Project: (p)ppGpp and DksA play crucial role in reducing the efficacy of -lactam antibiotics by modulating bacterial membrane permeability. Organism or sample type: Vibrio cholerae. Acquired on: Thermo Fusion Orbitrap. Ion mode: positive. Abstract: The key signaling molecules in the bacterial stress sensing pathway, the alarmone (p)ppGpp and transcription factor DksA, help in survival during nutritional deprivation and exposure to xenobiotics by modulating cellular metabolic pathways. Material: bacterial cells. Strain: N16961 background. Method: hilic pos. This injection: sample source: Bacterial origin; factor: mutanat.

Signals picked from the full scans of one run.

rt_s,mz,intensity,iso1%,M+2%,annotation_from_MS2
52,603.4035,5.6e5,35,-,
52,533.3503,2.4e5,-,-,
52,417.1263,2.0e5,-,-,
52,371.1056,8.8e4,-,-,
54,504.3240,4.2e6,31,5,
54,492.3240,1.4e6,30,5,
54,545.3505,9.8e5,33,-,
54,475.2973,4.2e5,30,-,
54,525.2530,3.9e5,34,-,
54,532.3549,3.7e5,-,-,
54,336.3109,3.3e5,19,-,
54,487.2973,2.8e5,28,-,
54,403.1107,2.1e5,-,-,
54,343.0742,1.8e5,-,-,
54,513.2532,1.4e5,-,-,
54,344.2254,1.4e5,-,-,
54,389.0949,1.2e5,-,-,
54,444.2991,1.2e5,-,-,
54,364.3422,1.1e5,-,-,
54,520.3552,7.5e4,-,-,
56,460.2940,3.2e5,21,6,
56,416.2677,2.9e5,18,-,
56,380.3371,1.9e5,-,-,
56,749.5444,1.6e5,43,-,
56,732.5181,1.6e5,39,-,
56,424.3634,1.3e5,-,-,
56,775.5604,1.2e5,-,-,
56,488.3253,1.2e5,-,-,
56,481.2234,1.1e5,-,-,
58,764.5438,6.1e6,45,11,PG 34:2; C40H75O10P [M+NH4]+
58,575.5036,1.7e6,39,6,
58,721.5018,1.0e6,42,9,C38H73O10P [M+H]+
58,759.4573,6.5e5,40,-,
58,785.4728,4.8e5,45,-,
58,747.5162,4.5e5,42,-,C40H76O10P+
58,792.5750,2.3e5,45,-,PG 36:2; C42H79O10P [M+NH4]+
58,757.4417,2.3e5,39,-,
58,577.5194,1.3e5,43,-,
58,779.5544,1.3e5,-,-,C40H80N2O10P+
58,805.5701,8.4e4,-,-,
59,738.5281,1.1e7,42,10,PG 32:1; C38H73O10P [M+NH4]+
59,549.4880,4.0e6,39,8,C35H65O4+
59,736.5128,3.9e6,43,-,PG 32:2; C38H71O10P [M+NH4]+
59,712.5127,1.3e6,41,9,
59,547.4722,1.3e6,37,-,
59,710.4968,7.8e5,40,-,PG 30:1; C36H69O10P [M+NH4]+
59,523.4723,6.6e5,36,7,C33H63O4+
59,719.4858,3.4e5,40,-,
59,521.4566,3.4e5,34,-,
59,695.4864,1.2e5,-,-,
59,684.4812,8.9e4,-,-,PG 28:0; C34H67O10P [M+NH4]+
59,733.4419,8.0e4,35,-,
59,708.4816,7.7e4,-,-,PG 30:2; C36H67O10P [M+NH4]+
61,680.4802,3.5e5,48,-,
61,663.4537,1.8e5,46,-,C42H64O4P+
61,778.5984,8.8e4,57,-,
61,578.0398,8.4e4,129,-,
63,543.3426,5.2e5,-,-,
63,315.2530,4.9e5,20,-,Dibutyl sebacate; C18H34O4 [M+H]+
63,332.2795,1.5e5,-,-,
63,583.3774,7.1e4,93,-,
65,502.3161,3.0e6,30,-,C29H44NO6+
65,523.2454,1.1e6,31,-,
65,485.2895,9.6e5,29,-,C29H41O6+
65,392.2547,6.4e5,-,-,
65,409.2807,4.7e5,20,-,C21H37N4O4+
65,486.3788,3.3e5,-,-,
65,393.3838,3.0e5,26,-,
65,427.2466,2.2e5,-,-,
65,784.5325,1.4e5,40,-,
65,364.3418,1.4e5,-,-,
65,393.1848,1.3e5,-,-,
65,540.0288,7.4e4,106,-,
66,393.2861,1.9e8,23,3,
66,376.2597,3.9e7,23,2,C21H34N3O3+
66,768.5382,3.4e7,48,11,
66,414.2154,6.1e6,-,-,
66,789.4671,3.7e6,46,12,
66,751.5113,3.6e6,46,12,
66,434.3125,2.2e6,25,3,C23H40N5O3+
66,540.4469,5.1e5,-,-,C28H62NO8+
66,496.4207,5.0e5,-,-,
66,584.4731,4.1e5,42,-,C30H66NO9+
66,452.3945,4.0e5,22,-,
66,773.4934,3.6e5,43,-,
66,398.2414,3.0e5,16,-,
66,391.2226,2.6e5,-,-,
66,395.3659,2.6e5,-,-,
66,424.3637,2.3e5,21,-,
66,408.3679,2.2e5,-,-,
66,512.4158,2.0e5,-,-,
66,380.3367,1.8e5,27,-,
66,809.5646,1.7e5,-,-,
66,407.3013,1.6e5,-,-,
66,468.3898,1.5e5,30,-,
66,518.3111,1.5e5,-,-,
66,499.2687,1.3e5,-,-,
66,477.3430,1.2e5,-,-,
66,649.4290,1.2e5,-,-,
66,291.1937,1.2e5,-,-,
66,445.6360,1.1e5,70,-,
66,796.5691,1.0e5,-,-,
66,441.7883,1.0e5,-,-,
66,429.2433,8.4e4,-,-,
66,353.1965,8.3e4,-,-,
66,445.2927,8.0e4,-,-,
66,361.2364,7.8e4,-,-,
66,390.2395,6.9e4,-,-,
68,432.2382,3.8e7,26,4,
68,415.2116,2.2e7,28,4,
68,453.1675,1.5e7,26,6,
68,867.3712,2.8e6,55,16,
68,846.4419,2.6e6,53,16,
68,421.3172,9.6e5,25,5,
68,828.4194,6.9e5,55,-,
68,119.0856,5.5e5,-,-,
68,281.1384,4.9e5,20,-,C15H21O5+
68,449.3487,4.1e5,24,-,
68,437.1936,3.7e5,29,-,
68,628.4992,3.5e5,29,-,C32H70NO10+
68,672.5254,2.7e5,39,-,
68,295.1176,2.5e5,-,-,
68,397.2005,2.5e5,-,-,
68,517.2794,2.3e5,-,-,
68,135.0805,1.7e5,-,-,
68,556.4418,1.7e5,-,-,
68,387.1928,1.5e5,-,-,
68,599.3903,1.1e5,-,-,
68,667.9501,1.1e5,98,-,
68,488.3009,8.2e4,-,-,
68,534.3062,8.1e4,-,-,
68,351.2433,8.0e4,-,-,
70,473.2647,5.5e6,28,4,
70,460.2693,1.4e6,29,4,C26H38NO6+
70,526.3612,3.1e5,68,-,
70,526.4099,1.4e5,-,-,
70,272.2584,1.3e5,-,-,
70,472.3630,1.2e5,-,-,
70,703.5075,1.2e5,-,-,
70,238.0993,1.2e5,-,-,
70,448.2330,1.1e5,-,-,
70,725.5206,1.1e5,85,-,
70,681.4946,9.0e4,110,-,
70,659.9829,7.6e4,-,-,
70,533.2745,7.2e4,-,-,
72,311.2581,1.4e5,-,-,C19H35O3+
72,511.3030,9.7e4,-,-,
72,447.2013,8.0e4,-,-,
74,384.7723,7.9e5,44,-,
74,483.2718,2.5e5,22,-,C22H43O9P [M+H]+
74,467.2769,2.3e5,-,-,
74,465.2612,1.4e5,23,-,
74,790.5228,1.3e5,42,-,
74,521.2276,8.5e4,-,-,
74,592.4195,7.5e4,-,-,
74,577.7441,6.9e4,87,-,
75,845.5286,1.6e5,-,-,
75,501.3534,1.5e5,-,-,
75,112.8958,1.0e5,-,-,
75,406.7853,9.5e4,44,-,
75,345.1310,8.5e4,-,-,
77,316.2120,7.2e5,18,-,C16H30NO5+
77,529.3847,1.3e5,29,-,
77,332.2796,1.3e5,-,-,C18H38NO4+
77,219.1128,1.3e5,-,-,
77,499.3378,7.5e4,-,-,
79,716.5225,4.2e6,43,9,PE 34:2; C39H74NO8P [M+H]+
79,754.4781,2.7e5,43,-,
81,290.2690,7.1e6,17,-,C16H36NO3+
81,688.4913,6.9e6,42,-,
81,690.5069,5.8e6,38,8,
81,662.4756,1.5e6,38,-,
81,485.3585,1.3e6,28,4,
81,243.1829,8.8e5,28,-,
81,726.4468,4.4e5,42,-,
81,660.4598,4.0e5,42,-,PE 30:2; C35H66NO8P [M+H]+
81,728.4631,3.2e5,43,-,
81,664.4922,1.6e5,-,-,PE 30:0; C35H70NO8P [M+H]+
81,300.2897,1.4e5,-,-,
81,748.5125,9.0e4,49,-,
81,758.4967,9.0e4,-,-,
81,700.4314,8.9e4,34,-,
81,585.3746,8.6e4,36,-,
81,636.4603,8.4e4,-,-,
82,304.3000,3.7e7,22,2,C21H38N [M]+
82,332.3313,1.7e7,25,3,C23H42N [M]+
82,274.2742,1.3e7,17,1,
82,302.3056,3.7e6,19,-,
82,452.2773,2.7e6,22,-,LPE 16:1; C21H42NO7P [M+H]+
82,454.2928,2.6e6,22,3,
82,330.3367,1.6e6,22,-,C20H44NO2+
82,480.3084,1.3e6,24,-,LPE 18:1; C23H46NO7P [M+H]+
82,318.3003,8.8e5,22,-,
82,343.2955,6.1e5,23,-,Lauramidopropyl betaine; C19H38N2O3 [M+H]+
82,356.3523,5.7e5,20,-,
82,399.3581,4.0e5,-,-,
82,426.2615,3.8e5,24,-,
82,256.2999,3.5e5,-,-,
82,371.3269,3.1e5,-,-,
82,272.2585,3.1e5,-,-,
82,358.3680,3.1e5,23,50,
82,427.3894,2.5e5,-,-,
82,346.3315,2.4e5,22,-,
82,364.2611,2.0e5,-,-,
82,634.4442,1.6e5,-,-,
82,521.3353,1.6e5,29,28,
82,581.2396,1.5e5,-,-,
82,337.1047,1.5e5,-,-,
82,374.3629,1.3e5,-,-,
82,704.4861,1.2e5,43,-,
82,520.3327,1.2e5,-,-,
82,706.5020,1.2e5,40,-,
82,346.2225,1.0e5,-,-,
82,260.2584,9.5e4,-,-,
82,288.2898,9.4e4,-,-,
82,564.3588,9.2e4,-,-,
82,645.9371,9.1e4,76,-,
82,482.3242,8.9e4,-,-,
82,583.2555,8.9e4,-,-,
82,732.5174,8.4e4,-,-,
82,694.4219,7.7e4,42,-,
82,652.4115,7.6e4,-,-,
82,598.3737,7.5e4,-,-,
84,246.2428,1.3e6,17,-,C14H32NO2+
84,306.2639,3.0e5,21,-,
84,284.3312,2.1e5,-,-,
84,490.2331,1.9e5,-,-,
84,492.2486,1.5e5,-,-,
84,362.7589,1.5e5,37,-,
84,476.3068,1.3e5,-,-,
84,286.3104,1.2e5,-,-,
84,372.2436,1.2e5,-,-,
84,432.2804,1.2e5,-,-,
84,388.2541,1.1e5,-,-,
84,504.3480,1.1e5,94,-,
84,344.2278,9.9e4,-,-,
84,628.3829,9.7e4,-,-,
84,258.2792,9.1e4,-,-,
84,584.3567,9.1e4,-,-,
84,650.3955,8.3e4,71,-,
84,606.3694,8.2e4,56,-,
84,300.2019,7.9e4,-,-,
84,242.2842,7.9e4,-,-,
84,518.2643,7.7e4,-,-,
84,562.3433,7.4e4,56,-,
86,230.2479,2.8e5,17,-,
88,340.2597,3.3e6,19,2,C18H34N3O3+
88,453.3437,1.6e6,26,3,C24H45N4O4+
88,285.2286,1.3e6,16,-,
88,378.2155,8.8e5,18,7,
88,398.3126,6.6e5,22,-,
88,491.2994,5.0e5,24,7,
88,511.3967,2.0e5,-,-,C26H51N6O4+
88,362.2414,1.8e5,-,-,
88,470.3701,1.5e5,25,-,
88,475.3255,1.4e5,22,-,C24H44N4NaO4+
88,385.3173,1.2e5,-,-,
88,174.1601,1.1e5,9,-,
88,357.2861,8.0e4,19,-,
90,227.1755,3.0e6,13,1,C12H23N2O2+
90,566.4277,8.5e5,33,6,
90,265.1314,7.9e5,12,8,
90,604.3835,2.1e5,31,7,
90,249.1574,9.8e4,15,-,
90,624.4806,8.2e4,32,-,
90,588.4096,7.5e4,30,-,
90,583.4542,7.1e4,29,-,
91,136.9402,1.4e5,-,-,
93,123.0554,3.6e6,6,-,Nicotinamide; C6H6N2O [M+H]+
93,112.8958,2.2e5,-,-,
97,114.8929,7.7e4,-,-,
104,298.0970,1.7e6,12,4,5'-methylthioadenosine; C11H15N5O3S [M+H]+
104,79.0214,2.2e5,-,-,
104,192.1594,1.5e5,10,-,Triisopropanolamine; C9H21NO3 [M+H]+
104,777.8520,6.8e4,-,-,
105,754.9257,1.2e5,-,-,
105,752.9285,9.6e4,-,-,
105,756.9228,9.3e4,-,-,
105,775.8551,7.1e4,-,-,
107,304.3000,7.0e5,22,2,C21H38N [M]+
111,218.2116,5.1e5,14,-,
111,168.0656,1.0e5,10,-,C8H10NO3+
113,311.0987,1.0e5,17,-,C12H15N4O6+
114,176.0918,1.1e5,9,-,C7H14NO4+
116,735.9933,2.7e5,7,-,
116,731.9991,2.7e5,7,-,
116,332.3313,1.6e5,-,-,C23H42N+
116,358.9800,7.1e4,-,-,
120,304.2999,2.6e5,-,-,C21H38N [M]+
120,377.2629,8.8e4,-,-,
121,733.9963,3.3e5,-,-,
127,393.2862,4.1e6,22,2,
127,376.2596,8.5e5,23,-,C21H34N3O3+
127,432.2382,3.7e5,28,-,
127,415.2116,2.4e5,25,-,
127,454.2929,1.3e5,23,-,LPE 16:0; C21H44NO7P [M+H]+
127,434.3127,1.0e5,24,-,
127,739.9877,7.5e4,7,-,
129,730.0022,1.4e5,7,-,
129,452.2773,1.3e5,25,-,LPE 16:1; C21H42NO7P [M+H]+
134,177.0435,2.1e5,-,-,
139,609.0576,7.2e4,26,42,
141,721.0551,2.7e5,5,-,
143,179.0406,2.3e5,-,-,
143,871.0781,9.0e4,-,-,
144,552.0604,3.6e5,-,-,
144,177.0436,2.3e5,-,-,
144,391.0536,1.9e5,-,-,
144,444.0568,1.6e5,28,-,
144,874.0736,1.6e5,82,61,
144,873.0750,1.5e5,-,-,
144,497.0601,1.5e5,15,-,
144,872.0765,1.3e5,-,-,
144,605.0636,1.3e5,52,-,
144,389.0565,7.8e4,-,-,
144,181.0376,7.7e4,-,-,
144,603.0665,7.0e4,59,-,
146,713.0674,4.5e6,8,79,
146,711.0704,3.8e6,9,-,
146,717.0613,2.0e6,6,42,
146,709.0733,2.0e6,8,-,
146,338.0504,5.8e5,-,-,
146,707.0759,4.7e5,-,-,
146,283.0500,3.3e5,-,-,
146,554.0574,3.0e5,56,37,
146,336.0533,2.7e5,-,-,
146,716.0608,2.5e5,-,-,
146,446.0539,2.2e5,15,61,
146,551.0620,2.2e5,-,-,
146,499.0571,2.0e5,15,79,
146,393.0507,1.9e5,-,-,
146,607.0606,1.4e5,-,-,
146,660.0638,1.1e5,11,72,
146,658.0668,9.9e4,-,-,
146,395.0477,9.6e4,-,-,
146,503.0511,7.7e4,-,-,
146,232.0438,7.2e4,-,-,
146,723.0523,6.8e4,-,-,
148,285.0471,5.1e5,-,-,
148,340.0474,4.5e5,-,-,
148,287.0442,3.3e5,-,-,
148,553.0589,3.0e5,-,-,
148,342.0444,1.9e5,-,-,
148,550.0634,1.5e5,-,-,
148,289.0411,1.1e5,-,-,
152,737.9904,1.7e5,-,-,
153,393.2862,1.5e6,22,2,
153,326.1097,1.2e6,13,-,
153,376.2595,3.0e5,22,-,C21H34N3O3+
153,432.2382,2.0e5,28,-,
153,415.2116,1.3e5,26,-,
153,434.3127,1.2e5,21,-,
153,152.0567,8.9e4,-,-,C5H6N5O+
155,137.0459,6.0e6,5,-,
155,124.0394,3.2e6,7,-,C6H6NO2+
155,136.0619,3.5e5,3,-,C5H6N5+
155,231.1704,9.4e4,11,-,C11H23N2O3+
155,138.0429,8.8e4,-,-,
155,754.9258,8.8e4,-,-,
155,756.9229,8.4e4,-,-,
155,752.9287,7.5e4,-,-,
157,273.0844,2.8e5,10,-,C10H9N8O2+
159,159.0278,1.7e5,-,-,
160,175.0019,9.6e5,6,8,
164,364.0654,2.9e5,-,-,
164,230.2479,7.5e4,15,-,
166,268.1043,1.1e6,11,1,
171,74.0966,8.7e4,-,-,
175,112.8958,2.5e5,-,-,
175,246.2064,1.7e5,-,-,
180,298.0897,1.9e5,-,-,
182,276.1079,1.0e6,12,-,C11H18NO7+
182,314.0638,9.3e5,13,7,
182,387.1510,1.3e5,-,-,
182,334.1609,1.3e5,17,-,
182,352.0195,6.8e4,-,-,
187,112.0507,2.7e6,4,-,
187,223.0939,1.8e6,9,-,
187,150.0065,2.6e5,5,8,
191,302.1963,6.0e6,17,1,
191,220.1179,2.4e5,-,-,pantothenic acid; C9H17NO5 [M+H]+
191,221.1698,1.5e5,4,-,
191,258.1700,1.2e5,-,-,C13H24NO4+
191,441.3325,9.9e4,25,-,
207,202.1801,1.1e7,11,1,4-Hydroxy-1-(2-hydroxyethyl)-2;2;6;6-tetramethylpiperidine; C11H23NO2 [M+H]+
207,439.3296,7.1e4,22,34,
212,137.0459,5.0e5,6,-,
212,291.0700,7.0e4,13,-,
215,307.0440,6.9e5,11,7,
215,269.0881,3.4e5,11,-,
217,139.0503,2.2e6,7,-,Urocanic acid; C6H6N2O2 [M+H]+
222,314.0918,1.7e5,12,-,C11H16N5O4S+
226,302.1964,2.9e6,16,1,
230,190.0127,1.1e6,6,8,
231,341.0620,9.2e4,13,7,
233,152.0568,2.0e6,6,-,C5H6N5O+
233,174.0387,1.2e5,6,-,
233,303.1061,7.8e4,11,-,
235,227.9684,7.1e4,7,-,
251,139.0503,1.7e6,8,1,
